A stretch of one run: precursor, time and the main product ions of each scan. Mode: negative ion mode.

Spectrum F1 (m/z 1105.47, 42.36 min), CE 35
strong (>30%): 1024.86 1074.48 1087.58 1088.67 1098.21
medium (5-30%): 1086.26

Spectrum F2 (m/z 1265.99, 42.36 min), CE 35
strong (>30%): 1005.99 1106.32

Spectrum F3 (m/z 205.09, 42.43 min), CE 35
strong (>30%): 187.12

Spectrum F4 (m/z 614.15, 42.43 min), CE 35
strong (>30%): 230.14 422.20 558.44 568.01 605.38 606.98
medium (5-30%): 413.14 477.54 508.08 518.65 526.53 557.05 568.75 576.88 585.79 596.02

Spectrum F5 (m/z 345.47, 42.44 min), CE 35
strong (>30%): 327.16
medium (5-30%): 162.83 270.67 273.22 278.00 281.13 283.25 293.86 299.29 301.73 307.05 309.28 318.18 325.13 328.05
weak (<5%): 172.98 249.13 250.52 308.33

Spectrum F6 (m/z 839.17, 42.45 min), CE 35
strong (>30%): 685.86 761.05 768.70 772.80 784.03 804.50 820.85
medium (5-30%): 792.94 803.62

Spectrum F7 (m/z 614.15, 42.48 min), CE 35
strong (>30%): 498.00 529.23 545.58 549.70 556.98 567.81 579.19 590.52 593.34 595.77 598.09
medium (5-30%): 478.43 500.11 518.14 521.85 525.23 547.02 569.86 571.77

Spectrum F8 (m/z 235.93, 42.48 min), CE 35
strong (>30%): 145.88 191.58
medium (5-30%): 217.18 218.06

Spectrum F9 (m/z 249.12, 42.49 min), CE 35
strong (>30%): 231.10
medium (5-30%): 187.12 213.08

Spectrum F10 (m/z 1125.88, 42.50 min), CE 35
strong (>30%): 1055.56 1057.71 1108.40

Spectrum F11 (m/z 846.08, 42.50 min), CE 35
strong (>30%): 828.10
medium (5-30%): 749.37 759.03 770.74 784.58 787.50

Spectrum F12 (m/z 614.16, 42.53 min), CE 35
strong (>30%): 458.14 567.83 595.89
medium (5-30%): 224.05 487.89 507.08 540.63 551.21 551.92 568.75 569.77 578.51 605.46

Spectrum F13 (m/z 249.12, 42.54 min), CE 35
strong (>30%): 231.13
medium (5-30%): 187.02 213.00
weak (<5%): 171.01

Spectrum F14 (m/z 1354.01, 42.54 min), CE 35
strong (>30%): 1327.74

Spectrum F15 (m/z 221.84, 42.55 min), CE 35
strong (>30%): 203.96
medium (5-30%): 178.03 185.87 203.35 221.56
weak (<5%): 206.01

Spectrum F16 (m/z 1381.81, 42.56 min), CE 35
strong (>30%): 1358.35 1360.78
medium (5-30%): 1121.15 1365.77

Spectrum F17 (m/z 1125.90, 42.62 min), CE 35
strong (>30%): 1117.08 1125.51

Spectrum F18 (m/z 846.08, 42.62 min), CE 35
strong (>30%): 778.03 799.83 801.54 818.90
medium (5-30%): 756.31 827.85

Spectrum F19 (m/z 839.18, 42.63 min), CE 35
strong (>30%): 719.20 723.83 791.30 816.17
medium (5-30%): 543.12 797.62 815.47 820.71 821.99

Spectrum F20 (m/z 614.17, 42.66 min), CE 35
strong (>30%): 438.25 510.02 551.93 595.79 604.72 605.65
medium (5-30%): 489.33 554.07 568.14 568.80 575.91 587.57 593.61

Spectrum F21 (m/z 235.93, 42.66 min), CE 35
strong (>30%): 145.85
medium (5-30%): 191.08 191.93 207.29 217.06 218.05

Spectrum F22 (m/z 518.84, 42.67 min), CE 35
strong (>30%): 332.05 373.10 472.53 473.42 484.64 501.02 519.05
medium (5-30%): 293.12 335.04 341.05 356.26 423.34 457.80 475.33 490.32 496.82

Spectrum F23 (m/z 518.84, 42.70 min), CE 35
strong (>30%): 182.07 438.98 447.02 473.18 483.14 500.85
medium (5-30%): 225.18 243.98 299.31 302.15 370.98 387.31 407.17 490.90 501.75 519.11

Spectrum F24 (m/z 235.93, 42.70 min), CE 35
strong (>30%): 145.92
medium (5-30%): 191.33 191.95 217.04

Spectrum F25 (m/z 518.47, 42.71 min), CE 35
strong (>30%): 423.01 460.14 472.14 472.87 475.14 488.13 500.17 509.03
medium (5-30%): 415.98 430.32 480.17 482.80 501.03

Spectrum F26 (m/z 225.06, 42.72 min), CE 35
strong (>30%): 207.04
medium (5-30%): 209.11

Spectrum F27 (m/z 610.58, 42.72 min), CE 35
strong (>30%): 537.25 541.90 548.95 551.06 554.89 564.73 572.98 593.24 594.04
medium (5-30%): 344.44 522.77 552.74 563.91 575.17 608.99

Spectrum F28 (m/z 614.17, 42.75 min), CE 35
strong (>30%): 567.00 595.75
medium (5-30%): 529.17 539.31 545.78 570.77 583.78 596.78
weak (<5%): 569.80

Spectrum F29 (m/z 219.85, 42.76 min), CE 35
strong (>30%): 201.12 202.05
weak (<5%): 175.02

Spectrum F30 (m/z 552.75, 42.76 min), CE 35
strong (>30%): 434.02 449.68 491.07 506.23 507.12 530.41
medium (5-30%): 308.23 439.39 446.02 456.23 467.98 489.25 491.73 508.40 523.06 528.97 535.03 544.61

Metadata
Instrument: LTQ-FT (Thermo Fisher Scientific)
Sample: blank injection
Dataset: LC-MS analysis of parsley
